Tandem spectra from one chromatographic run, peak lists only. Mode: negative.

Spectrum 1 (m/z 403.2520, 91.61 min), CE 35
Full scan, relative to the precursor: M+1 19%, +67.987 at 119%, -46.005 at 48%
[357.189, 100] [339.405, 98] [387.283, 92] [359.182, 83] [384.738, 41] [367.380, 37] [361.291, 25] [357.945, 23] [375.321, 15] [255.084, 15] [247.203, 15] [369.182, 14] [273.228, 14] [289.024, 13] [327.150, 12] [315.212, 12] [249.020, 8] [331.228, 7] [320.131, 7] [163.149, 6] [219.871, 5] [227.222, 5] [236.193, 5] [346.263, 5] [313.241, 5] [203.189, 4] [214.087, 4] [276.983, 4]

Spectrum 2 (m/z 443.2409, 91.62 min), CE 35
[397.137, 100] [425.291, 94] [387.470, 72] [399.291, 70] [353.392, 68] [409.441, 39] [355.200, 32] [389.300, 32] [383.372, 32] [293.095, 32] [407.152, 29] [324.233, 26] [359.660, 24] [412.988, 22] [371.387, 17] [259.031, 16] [233.000, 15] [305.126, 14] [381.464, 12] [336.919, 12] [300.236, 11] [415.653, 11] [246.869, 10] [143.075, 10] [192.956, 10] [308.240, 10] [167.145, 9] [339.239, 9]

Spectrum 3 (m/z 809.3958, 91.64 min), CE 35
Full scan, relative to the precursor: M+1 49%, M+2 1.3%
[792.947, 100] [767.244, 49] [764.405, 38] [775.015, 32] [793.639, 27] [765.514, 25] [749.427, 25] [359.194, 24] [681.155, 23] [743.321, 21] [748.440, 21] [517.744, 20] [522.520, 18] [501.114, 16] [486.453, 16] [647.045, 16] [292.049, 16] [629.690, 14] [601.701, 14] [662.816, 14] [697.733, 13] [622.641, 13] [291.019, 13] [682.386, 13] [516.465, 13] [753.315, 12] [776.081, 12] [645.524, 12]

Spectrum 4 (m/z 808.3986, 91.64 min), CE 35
[790.156, 100] [746.521, 74] [764.560, 48] [780.490, 39] [307.140, 35] [763.043, 34] [728.320, 32] [738.223, 28] [712.381, 27] [626.314, 22] [549.266, 19] [677.556, 19] [480.316, 17] [509.392, 17] [478.402, 15] [532.790, 15] [621.356, 15] [743.644, 15] [770.714, 14] [689.395, 14] [720.052, 14] [534.419, 14] [274.327, 13] [757.455, 13] [614.292, 13] [517.577, 10] [459.129, 10] [761.153, 9]

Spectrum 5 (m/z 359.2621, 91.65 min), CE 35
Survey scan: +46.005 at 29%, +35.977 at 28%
[341.296, 100] [343.513, 3]

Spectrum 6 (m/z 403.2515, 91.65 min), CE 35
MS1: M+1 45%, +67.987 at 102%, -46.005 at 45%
[385.257, 100] [339.271, 67] [359.240, 47] [387.409, 44] [357.100, 36] [340.777, 31] [134.934, 11] [319.344, 10] [309.178, 8] [249.132, 6] [164.956, 4] [149.019, 4] [219.032, 3] [299.109, 3] [341.419, 3]

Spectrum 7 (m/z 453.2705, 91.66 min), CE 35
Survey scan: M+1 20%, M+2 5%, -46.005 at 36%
[408.370, 100] [436.141, 7] [410.320, 4]

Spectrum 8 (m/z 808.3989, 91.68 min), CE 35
[790.063, 100] [762.485, 69] [790.843, 59] [764.482, 41] [308.168, 25] [689.338, 22] [576.502, 18] [363.332, 17] [761.318, 17] [557.081, 15] [712.554, 15] [449.286, 14] [552.861, 12] [579.240, 11] [555.644, 11] [654.500, 11] [694.792, 11] [730.736, 9] [517.304, 8] [519.415, 8] [546.566, 7] [776.670, 7] [489.261, 7] [307.349, 7] [793.150, 7] [593.471, 7] [763.260, 7] [309.279, 6]

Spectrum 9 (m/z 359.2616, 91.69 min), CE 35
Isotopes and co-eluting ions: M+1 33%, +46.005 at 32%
[341.304, 100]

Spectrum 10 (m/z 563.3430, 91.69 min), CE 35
[269.082, 100] [517.247, 54] [431.282, 20] [270.101, 7] [419.333, 4] [432.352, 4] [443.334, 4] [453.675, 3]

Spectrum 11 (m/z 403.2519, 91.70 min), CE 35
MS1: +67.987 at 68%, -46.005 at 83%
[385.216, 100] [339.093, 51] [357.153, 33] [387.433, 25] [359.148, 22] [367.267, 13] [375.015, 12] [340.698, 12] [331.205, 10] [271.221, 10] [303.263, 8] [313.387, 7] [152.988, 6] [288.703, 5] [154.980, 5] [355.183, 4] [356.198, 4] [341.381, 4] [371.395, 4] [147.021, 4] [150.855, 3] [399.292, 3]

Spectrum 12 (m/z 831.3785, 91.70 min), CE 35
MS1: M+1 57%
[797.428, 100] [677.237, 59] [814.070, 55] [787.553, 50] [813.372, 48] [477.302, 45] [742.531, 35] [479.503, 31] [492.502, 28] [769.034, 27] [603.204, 26] [663.523, 25] [399.181, 20] [529.316, 19] [469.281, 19] [693.150, 19] [735.404, 19] [829.540, 18] [605.100, 17] [581.126, 17] [701.609, 15] [618.288, 14] [502.257, 14] [563.372, 13] [652.568, 13] [403.130, 12] [730.970, 12] [659.555, 11]

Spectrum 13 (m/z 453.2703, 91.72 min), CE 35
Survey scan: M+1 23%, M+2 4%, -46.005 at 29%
[407.432, 100] [434.938, 5]

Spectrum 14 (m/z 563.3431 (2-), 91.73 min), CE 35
[269.091, 100] [517.167, 49] [281.242, 29] [431.175, 22] [253.296, 7] [270.120, 6] [311.076, 6] [519.387, 5] [413.376, 4] [544.940, 4]

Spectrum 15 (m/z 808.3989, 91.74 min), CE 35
[790.580, 100] [308.032, 77] [764.383, 74] [632.245, 49] [725.696, 38] [773.889, 36] [763.560, 34] [762.691, 31] [656.349, 26] [707.036, 26] [761.349, 23] [556.614, 21] [745.667, 20] [693.690, 20] [658.229, 20] [545.494, 19] [713.731, 18] [645.410, 17] [793.695, 17] [799.520, 16] [746.518, 16] [531.336, 16] [633.587, 15] [504.515, 14] [775.815, 13] [771.346, 11] [517.336, 11] [463.490, 10]

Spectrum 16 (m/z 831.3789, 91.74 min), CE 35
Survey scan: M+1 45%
[812.674, 100] [663.469, 81] [797.383, 70] [787.342, 69] [647.535, 64] [633.916, 62] [573.472, 55] [785.013, 51] [469.394, 49] [546.626, 45] [579.772, 42] [545.564, 39] [655.646, 37] [643.438, 36] [677.316, 36] [631.474, 36] [629.477, 30] [607.198, 28] [609.210, 28] [667.309, 27] [786.652, 27] [745.519, 26] [477.279, 25] [741.569, 25] [501.742, 25] [703.391, 24] [813.452, 21] [527.366, 19]

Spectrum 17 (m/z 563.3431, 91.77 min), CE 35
[269.100, 100] [517.252, 87] [431.161, 24] [253.178, 11] [270.215, 10] [409.373, 5] [444.538, 3] [432.186, 3]

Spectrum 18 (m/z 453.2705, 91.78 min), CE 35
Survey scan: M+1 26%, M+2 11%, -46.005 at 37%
[407.341, 100] [435.271, 4]

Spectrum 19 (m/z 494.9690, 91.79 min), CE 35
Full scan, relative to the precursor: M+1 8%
[432.131, 100] [431.154, 19] [477.206, 3]

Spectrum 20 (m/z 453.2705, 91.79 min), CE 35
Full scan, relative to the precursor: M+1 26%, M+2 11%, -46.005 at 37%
[408.354, 100] [407.353, 8] [436.170, 4]

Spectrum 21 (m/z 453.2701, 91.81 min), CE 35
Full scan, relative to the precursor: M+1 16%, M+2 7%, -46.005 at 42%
[407.392, 100] [435.041, 6]

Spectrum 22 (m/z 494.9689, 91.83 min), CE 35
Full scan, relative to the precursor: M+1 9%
[432.033, 100] [431.078, 44] [477.494, 7]

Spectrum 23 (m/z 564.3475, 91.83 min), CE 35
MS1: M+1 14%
[518.297, 100] [270.158, 22] [269.067, 16] [432.147, 7] [517.165, 6] [253.086, 5] [545.873, 4] [527.851, 3] [343.325, 3]

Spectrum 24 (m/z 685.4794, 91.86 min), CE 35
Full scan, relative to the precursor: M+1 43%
[255.285, 100] [423.306, 36] [447.314, 20] [641.588, 14] [540.750, 14] [583.192, 10] [639.253, 9] [597.360, 8] [657.295, 8] [261.096, 7] [667.596, 7] [563.806, 6] [443.302, 6] [661.646, 5] [469.320, 5] [666.985, 5] [299.217, 5] [549.617, 5] [676.453, 5] [599.473, 4] [336.320, 3] [533.905, 3] [623.212, 3] [678.435, 3] [425.033, 3]

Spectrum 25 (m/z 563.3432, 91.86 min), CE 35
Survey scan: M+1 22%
[518.218, 100] [270.161, 17] [269.053, 15] [281.208, 10] [528.205, 7] [545.941, 6] [432.306, 5] [546.689, 5] [549.029, 3] [520.563, 3] [312.144, 3]

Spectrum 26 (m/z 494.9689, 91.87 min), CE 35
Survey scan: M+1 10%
[432.136, 100] [431.050, 97] [477.379, 7] [256.248, 4]

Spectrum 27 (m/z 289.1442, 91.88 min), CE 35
[136.915, 100] [219.179, 21] [271.259, 13] [261.279, 12] [108.982, 5] [233.153, 3]

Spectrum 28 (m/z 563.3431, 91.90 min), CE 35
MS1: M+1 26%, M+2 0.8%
[518.177, 100] [282.318, 38] [517.048, 11] [269.251, 10] [270.276, 8] [253.166, 5] [495.308, 5] [546.046, 4] [432.140, 4]

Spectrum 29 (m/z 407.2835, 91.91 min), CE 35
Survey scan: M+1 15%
[389.454, 100] [343.299, 11]

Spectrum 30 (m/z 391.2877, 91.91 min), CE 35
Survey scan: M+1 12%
[345.224, 100] [373.407, 50] [372.806, 10] [337.356, 7] [375.212, 6] [333.807, 6] [317.154, 5] [359.258, 3]

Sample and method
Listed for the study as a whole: Petroselinum crispum, blank sample
Mass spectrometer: LTQ-FT (Thermo Fisher Scientific)
Run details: tissue: root; organism: Petroselinum crispum; treatment: cultivation shelf grown, 15N labeled
Title: LC-MS analysis of parsley
